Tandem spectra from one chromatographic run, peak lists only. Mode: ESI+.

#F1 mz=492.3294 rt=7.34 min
strong (>30%): 283.263
medium (5-30%): 89.061 133.087 177.112 239.236 284.268
weak (<5%): 490.392

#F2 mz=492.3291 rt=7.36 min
strong (>30%): 283.264
medium (5-30%): 133.084 177.113 284.267
weak (<5%): 255.235 490.389

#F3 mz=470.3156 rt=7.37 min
strong (>30%): 283.262
medium (5-30%): 89.061 133.083 239.238 284.266 470.317
weak (<5%): 166.093

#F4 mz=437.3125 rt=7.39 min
strong (>30%): 133.087 283.264
medium (5-30%): 87.043 89.060 177.114 239.238 284.269

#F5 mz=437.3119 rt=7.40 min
strong (>30%): 283.264
medium (5-30%): 87.043 89.060 98.984 133.085 134.088 177.117 239.242 284.263 434.774

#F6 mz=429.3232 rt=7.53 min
strong (>30%): 283.262 284.264 429.320
medium (5-30%): 83.082 89.060 111.114 167.064 185.063 240.248 427.296

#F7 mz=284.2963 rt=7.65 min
strong (>30%): 284.298
medium (5-30%): 83.083 111.114 133.098 211.238 231.197 236.249
weak (<5%): 85.096 99.115 242.231

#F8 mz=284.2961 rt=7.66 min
strong (>30%): 284.298
medium (5-30%): 85.103 123.116 209.185 239.148 251.913 256.126

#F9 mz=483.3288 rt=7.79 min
strong (>30%): 481.352 483.326
medium (5-30%): 184.170 323.272 367.182 387.826 464.388 465.294 465.404 481.261

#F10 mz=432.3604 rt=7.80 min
strong (>30%): 151.075 414.350 415.351
medium (5-30%): 150.066 152.080 191.107 416.352 432.361

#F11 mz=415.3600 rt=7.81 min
strong (>30%): 151.075
medium (5-30%): 152.080 165.092 177.089 191.106 205.121 309.276 415.354
weak (<5%): 176.085 192.110

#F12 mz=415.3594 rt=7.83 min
strong (>30%): 151.076
medium (5-30%): 152.078 176.080 177.091 191.106 205.122 309.282
weak (<5%): 163.071 415.355

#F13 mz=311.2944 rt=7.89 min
strong (>30%): 311.297
medium (5-30%): 195.137 309.320
weak (<5%): 81.068 97.101 137.132 139.108 149.137 212.197 289.267

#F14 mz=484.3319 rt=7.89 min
strong (>30%): 311.293
medium (5-30%): 133.087 177.111 312.297
weak (<5%): 95.085 267.266

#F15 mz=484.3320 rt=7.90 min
strong (>30%): 311.295
medium (5-30%): 89.059 133.088 267.269 312.298
weak (<5%): 85.101

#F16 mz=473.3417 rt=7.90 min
strong (>30%): 311.295
medium (5-30%): 89.060 133.086 177.113 221.138 312.299
weak (<5%): 155.101 313.301

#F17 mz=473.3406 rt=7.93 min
strong (>30%): 311.294
medium (5-30%): 89.059 133.086 177.113 221.138 312.297
weak (<5%): 199.127

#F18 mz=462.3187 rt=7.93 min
strong (>30%): 311.296
medium (5-30%): 81.068 89.060 109.101 133.089 177.111 208.068 267.273 312.297 339.274

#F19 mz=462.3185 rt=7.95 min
strong (>30%): 311.293 312.302
medium (5-30%): 89.061 113.130 133.087 137.134 151.152 188.097 262.109 267.267

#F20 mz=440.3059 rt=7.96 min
strong (>30%): 311.298
medium (5-30%): 87.046 146.094 177.115 199.125 218.098 267.263 268.276 403.152 438.504

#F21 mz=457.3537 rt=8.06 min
strong (>30%): 311.293 457.360
medium (5-30%): 95.085 155.017 159.120 211.184 311.203 312.307 424.355 454.315

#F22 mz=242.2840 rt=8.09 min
strong (>30%): 242.284
medium (5-30%): 85.104

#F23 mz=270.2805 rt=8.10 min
strong (>30%): 270.278
medium (5-30%): 85.086 139.074
weak (<5%): 84.078 97.100 98.103 186.220 253.263

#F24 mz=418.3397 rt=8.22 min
strong (>30%): 177.090 311.295 418.345
medium (5-30%): 109.099 137.058 150.068 175.074 178.095 312.297 400.331

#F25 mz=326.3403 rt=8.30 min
strong (>30%): 326.344
medium (5-30%): 123.117 186.218 219.211 228.896 242.197 257.891 284.297 286.307 324.324

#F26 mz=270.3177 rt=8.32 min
strong (>30%): 270.318
medium (5-30%): 138.957
weak (<5%): 81.055 109.102

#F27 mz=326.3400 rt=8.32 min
strong (>30%): 326.341
medium (5-30%): 88.077 117.068 121.100 158.883 173.132 186.222 192.995 246.988 301.063

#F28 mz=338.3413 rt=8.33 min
strong (>30%): 338.344
medium (5-30%): 81.069 83.086 84.094 85.102 198.184 268.301 282.287 303.302 321.322

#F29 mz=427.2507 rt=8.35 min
strong (>30%): 109.101 127.113
medium (5-30%): 110.104 257.244 261.150 393.375 411.377 425.283 427.254
weak (<5%): 394.376

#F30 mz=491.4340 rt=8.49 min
strong (>30%): 89.059 311.294 491.427
medium (5-30%): 133.087 239.144 312.300 347.196 435.202 488.334 489.344

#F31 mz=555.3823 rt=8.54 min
strong (>30%): 555.388
medium (5-30%): 95.086 158.102 175.150 214.168 227.205 521.446 552.429 552.517 553.351

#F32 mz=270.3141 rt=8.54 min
strong (>30%): 270.314
medium (5-30%): 217.194 233.193 241.107 253.181 255.117
weak (<5%): 268.255

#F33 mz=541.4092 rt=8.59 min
strong (>30%): 541.405
medium (5-30%): 87.042 142.026 175.134 227.198 397.386 523.460
weak (<5%): 83.089 89.063 539.526

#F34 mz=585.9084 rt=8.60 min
strong (>30%): 227.200
medium (5-30%): 117.093 175.132 183.179 228.205 233.172 255.230 283.260 558.020 585.913

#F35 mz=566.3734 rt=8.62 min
strong (>30%): 227.199 566.372
medium (5-30%): 282.277 310.319 564.403
weak (<5%): 225.191 228.205 283.253 311.288 563.896

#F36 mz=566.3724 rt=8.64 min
strong (>30%): 227.201 566.374
medium (5-30%): 228.206 282.284 283.276 564.396
weak (<5%): 175.136 310.316 311.291 563.365

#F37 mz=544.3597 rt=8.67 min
strong (>30%): 544.357
medium (5-30%): 109.100 227.199 228.206 311.297 541.382 542.372
weak (<5%): 171.141 255.230 541.881

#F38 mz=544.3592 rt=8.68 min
strong (>30%): 227.201 544.362
medium (5-30%): 89.070 194.182 283.267 302.712 311.294 443.218 541.393 541.546

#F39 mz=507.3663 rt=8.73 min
strong (>30%): 507.364
medium (5-30%): 95.088 159.110 177.113 227.201 284.330 289.249 311.288 446.390 465.344

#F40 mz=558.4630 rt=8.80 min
strong (>30%): 357.278
medium (5-30%): 117.091 161.134 175.133 195.138 221.153 247.171 339.268 358.280 555.419

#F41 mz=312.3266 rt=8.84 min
strong (>30%): 312.324
medium (5-30%): 81.071 85.064 109.067 111.120 113.098 163.145
weak (<5%): 135.113 218.870

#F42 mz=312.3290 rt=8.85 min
strong (>30%): 120.037 125.135 181.196 252.099

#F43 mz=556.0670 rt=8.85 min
strong (>30%): 87.044 117.092 175.133 233.173
medium (5-30%): 81.031 99.081 157.105 186.127 357.276 554.421

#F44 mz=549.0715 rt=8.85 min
strong (>30%): 117.091 175.134 233.176
medium (5-30%): 108.087 115.073 116.079 118.091 146.112 291.219 367.257

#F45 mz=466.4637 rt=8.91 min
strong (>30%): 466.463
medium (5-30%): 133.083 184.172 198.231 200.204 224.063 266.285 284.296 304.851
weak (<5%): 281.216

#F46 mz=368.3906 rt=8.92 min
strong (>30%): 366.370 368.392
medium (5-30%): 86.060 114.094 125.134 135.115 139.113 175.128 183.184 350.320

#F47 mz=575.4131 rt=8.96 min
strong (>30%): 117.091 175.133 186.124 233.176 244.169 559.474 560.477 572.422
medium (5-30%): 99.081 115.076

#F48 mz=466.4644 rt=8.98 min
strong (>30%): 466.468
medium (5-30%): 155.104 175.150 177.133 184.217 200.200 227.197 266.291 283.182 284.292

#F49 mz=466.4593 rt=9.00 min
strong (>30%): 466.461
medium (5-30%): 109.100 159.113 200.205 201.212 234.133 243.213 266.285 284.300 422.360

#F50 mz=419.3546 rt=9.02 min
strong (>30%): 153.054 419.354
medium (5-30%): 154.057 183.173 193.087 270.833 417.338
weak (<5%): 165.046 175.072

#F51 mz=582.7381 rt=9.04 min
strong (>30%): 580.390 580.892
medium (5-30%): 117.092 157.122 175.132 199.167 255.232 273.180 282.278 310.312

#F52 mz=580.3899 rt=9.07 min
strong (>30%): 580.392
medium (5-30%): 117.093 175.133 227.203 233.172 255.231 256.235 324.295 577.474 578.416

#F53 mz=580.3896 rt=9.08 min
strong (>30%): 580.390
medium (5-30%): 99.080 117.090 279.223 283.260 284.303 311.308 559.475 564.537 577.902

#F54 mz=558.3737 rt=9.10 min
strong (>30%): 558.375
medium (5-30%): 87.043 117.093 123.115 124.084 151.146 227.196 255.228 357.282 515.310

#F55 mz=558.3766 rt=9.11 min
strong (>30%): 87.046 357.277 556.434 556.525 558.376
medium (5-30%): 135.113 227.198 256.239 316.314 515.317

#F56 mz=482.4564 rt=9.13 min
strong (>30%): 282.278 283.281 300.284 464.448 480.550 482.458
medium (5-30%): 109.100 226.215 465.452 466.467

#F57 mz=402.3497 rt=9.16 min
strong (>30%): 137.060 177.091 402.349
medium (5-30%): 136.051 138.066 150.068 163.075
weak (<5%): 121.066 149.095 178.097

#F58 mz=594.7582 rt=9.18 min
strong (>30%): 81.032 117.090 175.133 186.124 233.172 244.169
medium (5-30%): 204.157 291.216 311.295 580.563

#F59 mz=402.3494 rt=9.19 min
strong (>30%): 402.349
medium (5-30%): 136.052 137.060 138.067 177.092
weak (<5%): 149.063 150.068 163.076 178.093 191.109

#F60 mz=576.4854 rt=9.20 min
strong (>30%): 227.201
medium (5-30%): 199.168 228.203 576.479
weak (<5%): 255.233

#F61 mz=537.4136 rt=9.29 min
strong (>30%): 537.412
medium (5-30%): 282.278 283.278
weak (<5%): 145.088 149.129 338.315 517.479 522.493 534.492 535.869

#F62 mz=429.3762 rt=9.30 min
strong (>30%): 165.091 429.373
medium (5-30%): 151.075 167.071 177.091 179.107 205.121 219.137 427.302 427.359

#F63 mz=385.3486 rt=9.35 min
strong (>30%): 385.351
medium (5-30%): 83.084 95.083 101.071 107.082 124.117 321.311 338.347 383.289 383.326

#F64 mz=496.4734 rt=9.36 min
strong (>30%): 98.983 494.564
medium (5-30%): 97.101 268.995 296.295 315.315 435.366 453.337 478.460 496.472

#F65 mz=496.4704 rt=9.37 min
strong (>30%): 98.984 494.565
medium (5-30%): 250.260 269.266 296.295 297.294 314.309 453.350 478.472 494.422

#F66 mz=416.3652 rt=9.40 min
strong (>30%): 151.075 416.365
medium (5-30%): 150.067 152.079 177.091 191.108 205.121 414.374
weak (<5%): 122.071 123.081

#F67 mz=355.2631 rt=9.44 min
strong (>30%): 355.267
medium (5-30%): 107.085 131.085 133.098 147.119 159.114 171.114 187.149 215.178 259.168

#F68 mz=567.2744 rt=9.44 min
strong (>30%): 282.281 310.311 438.349 565.563
medium (5-30%): 281.298 283.284 299.308 327.341 439.351 550.518

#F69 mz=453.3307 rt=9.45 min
strong (>30%): 187.037 453.337
medium (5-30%): 87.045 145.040 163.149 171.136 188.040 411.363
weak (<5%): 199.162 451.393

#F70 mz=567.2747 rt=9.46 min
strong (>30%): 282.278 310.312 311.309 438.340 565.565
medium (5-30%): 264.267 281.294 283.280 309.333 327.334

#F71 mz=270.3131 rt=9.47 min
strong (>30%): 270.316
weak (<5%): 85.100 86.098 105.035 159.094 195.148 241.976

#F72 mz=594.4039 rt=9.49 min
strong (>30%): 594.406
medium (5-30%): 87.043 255.229 283.264 309.330 310.309 458.308 591.932 592.412
weak (<5%): 203.130

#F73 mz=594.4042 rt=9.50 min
strong (>30%): 594.406
medium (5-30%): 87.044 97.130 227.201 283.261 310.309 311.313 577.517 591.485 592.413

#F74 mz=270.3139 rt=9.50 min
strong (>30%): 270.315
medium (5-30%): 85.101
weak (<5%): 86.098 193.104 244.115 251.200

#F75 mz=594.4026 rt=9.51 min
strong (>30%): 594.408
medium (5-30%): 132.102 227.207 276.161 283.258 310.314 311.291 311.316 591.377 592.423

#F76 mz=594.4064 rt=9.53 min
strong (>30%): 594.403
medium (5-30%): 81.071 87.046 98.992 121.103 310.311 311.319 313.276 591.429 592.452

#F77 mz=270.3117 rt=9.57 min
strong (>30%): 85.103 86.105 99.115 113.135 161.902 266.921

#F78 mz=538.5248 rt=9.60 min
strong (>30%): 536.579
medium (5-30%): 281.296 282.277 283.287 284.299 292.307 336.325 520.503 536.516 538.525

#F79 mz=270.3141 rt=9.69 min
strong (>30%): 270.315
medium (5-30%): 85.100
weak (<5%): 109.102 177.167 228.270

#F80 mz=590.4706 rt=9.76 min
strong (>30%): 590.474
medium (5-30%): 133.098 135.081 310.307 352.254 587.417 587.492 587.548 588.399 588.508

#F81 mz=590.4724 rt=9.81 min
strong (>30%): 590.478
medium (5-30%): 161.135 311.320 427.240 587.421 587.499 588.427 588.511
weak (<5%): 334.240 570.492

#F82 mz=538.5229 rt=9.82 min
strong (>30%): 264.270 282.281 520.508 536.582
medium (5-30%): 252.267 265.264 283.272 299.307 371.182 521.508

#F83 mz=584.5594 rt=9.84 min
strong (>30%): 298.310 566.553 584.565
medium (5-30%): 280.310 524.502 525.513 581.471 582.370 582.461 582.874

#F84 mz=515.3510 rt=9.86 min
strong (>30%): 515.357
medium (5-30%): 99.043 167.080 245.220 256.266 293.353 494.495 512.513 513.255 513.525

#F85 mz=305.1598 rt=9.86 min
strong (>30%): 305.159
medium (5-30%): 80.051 123.086 193.168 208.047 303.146

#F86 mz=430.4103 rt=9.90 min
strong (>30%): 83.083 125.134 155.052 155.175 165.072 165.092 167.069 178.073 427.311 428.309

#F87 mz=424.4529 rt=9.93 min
strong (>30%): 424.454
medium (5-30%): 200.206 203.110 214.848 256.269
weak (<5%): 95.087 165.101 175.088 228.228 257.276

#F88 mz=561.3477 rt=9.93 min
strong (>30%): 559.381
medium (5-30%): 124.092 125.092 264.261 310.309 514.375 515.320 546.527 558.363 559.255

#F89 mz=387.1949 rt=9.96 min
strong (>30%): 387.200
medium (5-30%): 120.089 341.193 385.254
weak (<5%): 91.055 98.103 340.212 342.189 371.218 382.933

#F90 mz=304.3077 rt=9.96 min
strong (>30%): 80.051 123.078 167.072 212.240 271.105 302.308
medium (5-30%): 284.291 285.218

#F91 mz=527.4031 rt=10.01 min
strong (>30%): 273.181 527.399
medium (5-30%): 101.066 133.098 208.912 509.422 524.594 524.834 525.285 525.416

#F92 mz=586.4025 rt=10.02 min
strong (>30%): 586.407
medium (5-30%): 123.121 133.102 339.268 566.545 567.550 583.463 583.892 584.394 584.563

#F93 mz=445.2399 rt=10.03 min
strong (>30%): 445.241
medium (5-30%): 100.114 251.205 341.196 399.231 400.243 442.293 443.299
weak (<5%): 187.035 189.087

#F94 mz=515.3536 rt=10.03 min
strong (>30%): 515.355
medium (5-30%): 84.046 512.502 513.339
weak (<5%): 213.243 256.253 467.343 469.321 512.412 513.456

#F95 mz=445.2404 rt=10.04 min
strong (>30%): 443.306 443.337 445.238
medium (5-30%): 95.086 147.085 179.090 204.128 221.091 227.214 399.240

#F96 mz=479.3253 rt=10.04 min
strong (>30%): 98.984 479.324
medium (5-30%): 116.998 148.085 265.147 271.279 311.135 476.802 477.354 477.415

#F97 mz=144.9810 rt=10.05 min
strong (>30%): 121.966
medium (5-30%): 131.961 144.981

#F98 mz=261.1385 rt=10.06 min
strong (>30%): 189.059 232.855

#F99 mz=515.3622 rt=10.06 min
strong (>30%): 515.357
medium (5-30%): 284.281 512.498 513.347
weak (<5%): 129.030 129.111 256.264 257.147 257.273 427.270

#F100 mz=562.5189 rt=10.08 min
strong (>30%): 282.280 310.314 515.315 559.383 559.523 560.378 562.515
medium (5-30%): 309.324 311.294 546.522

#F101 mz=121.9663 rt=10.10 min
strong (>30%): 121.968 122.099
medium (5-30%): 122.072

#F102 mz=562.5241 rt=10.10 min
strong (>30%): 310.311 559.373 560.381 560.514 562.518
medium (5-30%): 457.260 516.325 527.398 529.602 559.504

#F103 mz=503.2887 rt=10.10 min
strong (>30%): 503.282
medium (5-30%): 110.037 266.289 270.232 306.323 399.233 457.280 501.344
weak (<5%): 411.263 482.420

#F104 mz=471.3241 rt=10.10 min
strong (>30%): 81.072 91.075 189.088 248.236 363.161 424.423 468.261 468.536 469.309 469.449

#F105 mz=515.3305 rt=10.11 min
strong (>30%): 84.046 98.985 220.797 428.681 469.993 505.014 512.294 512.353 512.406 513.271

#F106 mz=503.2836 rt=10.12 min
strong (>30%): 503.284
medium (5-30%): 367.211 457.277 500.377 501.331 501.367
weak (<5%): 311.311 319.105 367.188 501.295

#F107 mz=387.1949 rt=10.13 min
strong (>30%): 387.200
medium (5-30%): 326.793 341.205 342.196 346.370 385.260 385.293
weak (<5%): 313.250 330.340 385.337

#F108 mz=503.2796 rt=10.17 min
strong (>30%): 503.284
medium (5-30%): 183.118 196.946 200.069 457.276 458.272 472.210 500.394 501.303 501.343

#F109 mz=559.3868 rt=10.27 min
strong (>30%): 515.321 559.382
medium (5-30%): 87.043 125.091 203.131 281.250 291.225 311.290 557.291 557.355

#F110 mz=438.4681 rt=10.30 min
strong (>30%): 98.983 438.468
medium (5-30%): 116.995 185.076 227.199 372.375 374.223 395.246
weak (<5%): 99.988 310.315

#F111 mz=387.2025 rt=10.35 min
strong (>30%): 387.198
medium (5-30%): 283.155 284.869 341.199 381.179 385.255 385.288
weak (<5%): 209.034 385.214 385.701

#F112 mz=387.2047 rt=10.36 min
strong (>30%): 283.161 341.194 385.258 385.287
medium (5-30%): 87.045 177.117 233.811 255.234 321.991 385.359

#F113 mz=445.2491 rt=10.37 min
strong (>30%): 399.232 400.229 443.298 443.330
medium (5-30%): 143.026 152.148 353.679 371.230 390.214 391.222

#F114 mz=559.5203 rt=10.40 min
strong (>30%): 557.362 559.525
medium (5-30%): 87.043 203.129 281.308 452.923 515.319 538.547 556.550 557.577

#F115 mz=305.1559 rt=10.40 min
strong (>30%): 305.154
medium (5-30%): 85.025 158.963 182.097 205.179 222.978 252.942 276.985 303.107 303.141

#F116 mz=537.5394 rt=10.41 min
strong (>30%): 281.296 282.279 537.533
medium (5-30%): 81.029 166.152 283.286 299.302 329.184 534.426 535.323

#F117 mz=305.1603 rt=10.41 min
strong (>30%): 80.050 113.058 245.095 276.202 281.890 303.146 303.312
medium (5-30%): 143.959 180.099 284.997

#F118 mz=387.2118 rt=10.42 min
strong (>30%): 341.199 385.257 385.297
medium (5-30%): 118.071 133.084 149.133 229.194 235.009 317.115 385.164

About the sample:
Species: Homo sapiens
Acquired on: maXis
Study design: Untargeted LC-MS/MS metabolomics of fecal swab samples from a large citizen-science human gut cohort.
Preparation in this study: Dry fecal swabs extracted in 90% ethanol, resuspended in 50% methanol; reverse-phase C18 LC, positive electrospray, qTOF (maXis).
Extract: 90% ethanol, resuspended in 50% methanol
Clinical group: unhealthy (not otherwise specified)
Material: feces
Study: AmericanGut3K dataset
